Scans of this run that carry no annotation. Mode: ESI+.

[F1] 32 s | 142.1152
strong (>30%): 142.1188
medium (5-30%): 93.0621 98.0913 124.1064 125.1090
weak (<5%): 91.0490 95.0811 96.0826 111.0820 122.0928

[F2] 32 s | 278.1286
strong (>30%): 91.0490 93.0647 110.0924 151.0358
medium (5-30%): 94.0672 140.0936 152.0387
weak (<5%): 111.0993 125.0193 153.0458 209.0392 247.1000

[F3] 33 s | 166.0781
strong (>30%): 103.0509 120.0775
medium (5-30%): 91.0481 104.0516 121.0785
weak (<5%): 93.0623

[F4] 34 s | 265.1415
strong (>30%): 117.0299 121.0258 145.0234 149.0542 177.0515
medium (5-30%): 89.0355 120.0747 122.0229 126.0868 134.0302 136.0534 178.0538 248.1297 249.1007

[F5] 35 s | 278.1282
strong (>30%): 93.0656 110.0955 151.0423
medium (5-30%): 91.0502 120.0791 138.0218 141.1021 152.0368 263.1192

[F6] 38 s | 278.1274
strong (>30%): 93.0679 110.0981 151.0398
medium (5-30%): 91.0483 152.0426 225.0067

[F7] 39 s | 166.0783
strong (>30%): 103.0516 120.0798
medium (5-30%): 93.0679 107.0469 119.0704 121.0815
weak (<5%): 104.0453

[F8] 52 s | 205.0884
strong (>30%): 118.0653 132.0792 142.0639 146.0574
medium (5-30%): 113.0117 115.0543 116.9837 117.0641 119.0597 130.0634 131.0689 143.0747 144.0777 145.0809 155.0616 159.0895 160.0397 170.0596 189.0935

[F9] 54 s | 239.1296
strong (>30%): 151.0401
medium (5-30%): 93.0706 95.0774 105.0643 108.0232 123.0422 124.1096 144.0585 152.0419 201.0065

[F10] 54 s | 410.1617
strong (>30%): 110.0936 248.1285
medium (5-30%): 91.0530 93.0673 121.0272 142.1205 249.1358
weak (<5%): 264.1321 272.1547

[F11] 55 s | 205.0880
strong (>30%): 118.0638 146.0592
medium (5-30%): 115.0514 116.0545 117.0660 130.0617 132.0775 142.0631 143.0737 144.0813 145.0775 147.0740 169.0174 170.0603
weak (<5%): 97.9870 119.0532 131.0668

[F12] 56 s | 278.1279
strong (>30%): 91.0516 93.0670 151.0390
medium (5-30%): 110.0940 140.1059
weak (<5%): 92.0524 123.0408 152.0420 169.0589

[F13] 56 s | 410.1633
strong (>30%): 248.1296
medium (5-30%): 91.0488 93.0663 110.0939 121.0272 249.1308
weak (<5%): 142.1182

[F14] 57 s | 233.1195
strong (>30%): 91.0528 93.0666 106.0315 110.0956 119.0493 147.0433
medium (5-30%): 94.0706 105.0674 107.0273 117.0295 124.0404

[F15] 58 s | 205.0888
strong (>30%): 118.0645 132.0813 143.0715 144.0780 146.0587
medium (5-30%): 115.0531 117.0602 119.0694 131.0695 142.0596 145.0721 148.0639 159.0882 160.0911
weak (<5%): 91.0548 127.0543 188.0622

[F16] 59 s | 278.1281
strong (>30%): 91.0512 93.0659 110.0947 151.0387
medium (5-30%): 94.0680
weak (<5%): 92.0550 140.1019 152.0446

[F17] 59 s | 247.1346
strong (>30%): 93.0668 124.1114
medium (5-30%): 91.0499 96.0789 106.0271 121.0297 125.1117
weak (<5%): 95.0677 110.1030 147.0320 178.0484

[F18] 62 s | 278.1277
strong (>30%): 91.0514 93.0658 110.0953 151.0385
medium (5-30%): 140.1060 147.0397 152.0428 263.1126
weak (<5%): 92.0564 111.0994 122.0964 132.9536 142.0502

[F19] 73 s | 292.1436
strong (>30%): 109.0283 124.1112
medium (5-30%): 91.0492 95.0812 125.1116 130.0513 143.0168 146.0672 151.0383 188.0596 273.1383 277.1154

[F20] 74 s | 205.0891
strong (>30%): 118.0648 143.0731 146.0601
medium (5-30%): 115.0528 117.0613 119.0668 130.0650 132.0786 142.0650 144.0805 145.0824 147.0641 159.0910 170.0600 188.0701
weak (<5%): 91.0514 116.0549 131.0677 155.0591

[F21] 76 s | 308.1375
strong (>30%): 91.0528 93.0662 181.0489
medium (5-30%): 109.0201 110.0934 117.0348 124.1107 153.0621 264.1012 270.2796 294.1308 306.1631

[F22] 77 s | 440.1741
strong (>30%): 278.1408
medium (5-30%): 93.0671 110.0952 151.0391 279.1452
weak (<5%): 91.0499

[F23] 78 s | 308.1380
strong (>30%): 93.0665 124.1142 181.0492
medium (5-30%): 91.0503 96.0756 108.0786 110.0906 125.0587 129.0581 135.0959 160.0420 182.0457 270.2798 306.1504

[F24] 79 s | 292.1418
strong (>30%): 91.0526 93.0656 124.1119
medium (5-30%): 110.1054 119.0475 140.0739 151.0394 152.0496 168.0699 181.0539 190.0476 192.0667 201.0085 207.0670 275.0614

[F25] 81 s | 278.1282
strong (>30%): 110.0959 151.0401
medium (5-30%): 91.0512 93.0678 152.0430
weak (<5%): 94.0660

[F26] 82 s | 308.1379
strong (>30%): 93.0664 124.1110
medium (5-30%): 91.0493 110.0938 125.1131 147.0412 181.0493
weak (<5%): 140.0740 153.0556 168.0616

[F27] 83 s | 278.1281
strong (>30%): 91.0509 110.0955 151.0396
medium (5-30%): 93.0673 140.1084 152.0433
weak (<5%): 92.0520

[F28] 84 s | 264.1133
strong (>30%): 121.0275
medium (5-30%): 108.0785 117.0320 122.0315 126.0900 145.0258 149.0580 177.0537
weak (<5%): 91.0510

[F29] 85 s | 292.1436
strong (>30%): 124.1122 151.0396
medium (5-30%): 91.0516 93.0672 94.0692 98.0934 125.1141 129.1045 147.0381 155.0141 160.0525 164.0722 175.0404 199.1167 203.0460 207.0621 218.1126 251.1703 277.1324 279.0960

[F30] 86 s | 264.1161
strong (>30%): 121.0283
medium (5-30%): 91.0514 108.0790 122.0309 126.0904

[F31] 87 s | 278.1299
strong (>30%): 93.0659 110.0948 151.0388
medium (5-30%): 91.0503 140.1061 152.0449
weak (<5%): 94.0683 122.0969

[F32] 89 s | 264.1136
strong (>30%): 121.0276 145.0278
medium (5-30%): 89.0370 91.0513 98.0558 108.0807 117.0325 122.0299 126.0909 149.0599 177.0541
weak (<5%): 98.9733 124.1136 140.1089 152.0759 246.1164 255.0676 256.1071 262.1544

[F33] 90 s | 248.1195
strong (>30%): 91.0504 93.0669 110.0954 121.0285
medium (5-30%): 92.0610 122.0321 245.0582

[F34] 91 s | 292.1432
strong (>30%): 93.0692 124.1124 151.0389
medium (5-30%): 91.0567 92.0584 108.0762 110.0959 119.0470 120.0789 125.1116 126.0948 147.0447 152.0448 167.0376 175.0373 185.0322 207.0573 217.1395 218.1323 219.1113 220.1228 223.1363 228.1051 277.1413 279.0895

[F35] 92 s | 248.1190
strong (>30%): 91.0506 93.0674 110.0954 121.0287
medium (5-30%): 92.0525 94.0697 111.0952 120.0453 122.0334
weak (<5%): 105.0214 124.0865 146.0428 204.0900 215.0399

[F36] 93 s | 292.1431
strong (>30%): 91.0504 124.1098 147.0430 151.0410
medium (5-30%): 93.0687 95.0785 108.0785 110.0945 119.0475 126.0918 135.0423 148.0467 152.0428 160.0136 167.0360 175.0342 207.0671 218.1077 239.0871 279.1038
weak (<5%): 94.0675 120.0742 125.1162 156.0860 157.0297 219.1298 229.0746

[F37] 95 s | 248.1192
strong (>30%): 93.0678 110.0953 121.0266
medium (5-30%): 91.0517 94.0706 95.0678 122.0324
weak (<5%): 92.0544 110.9762 140.0665 147.0476

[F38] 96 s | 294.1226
strong (>30%): 151.0398
medium (5-30%): 93.0661 108.0804 124.1107 126.0928 147.0420 152.0424 292.1581
weak (<5%): 91.0514 110.0966 167.0349

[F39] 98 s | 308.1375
strong (>30%): 91.0509 93.0666 140.1059 181.0493
medium (5-30%): 92.0536 94.0688 110.0953 124.1101 141.1050 151.0424 153.0538 171.0652 177.0519 182.0550
weak (<5%): 97.0609 110.0306 130.0645 145.0351

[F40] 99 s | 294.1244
strong (>30%): 91.0528 124.1107 292.1547
medium (5-30%): 93.0653 95.0841 110.0961 125.1129 129.1006 138.0528 147.0423 151.0362 152.0391 173.1113 175.0419 181.0428 207.0646
weak (<5%): 92.0624 94.0791 97.0233 119.0538 148.0495 179.0868 201.1195 214.1253

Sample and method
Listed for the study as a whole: Solanum lycopersicum, Capsicum annuum, Solanum umbelliferum
Mass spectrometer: micrOTOF-Q II
Preparation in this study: Tissue extracted in 2:2:1 ethyl acetate:methanol:water with bead beating, dried, resuspended in 9:1 methanol:water; Agilent 1290 UHPLC, C18 Kinetex column, Bruker QTOF ESI positive, DDA.
Extract: ethyl acetate:methanol:water 2:2:1
Material: stem
Study: 3D Nightshades MTQ
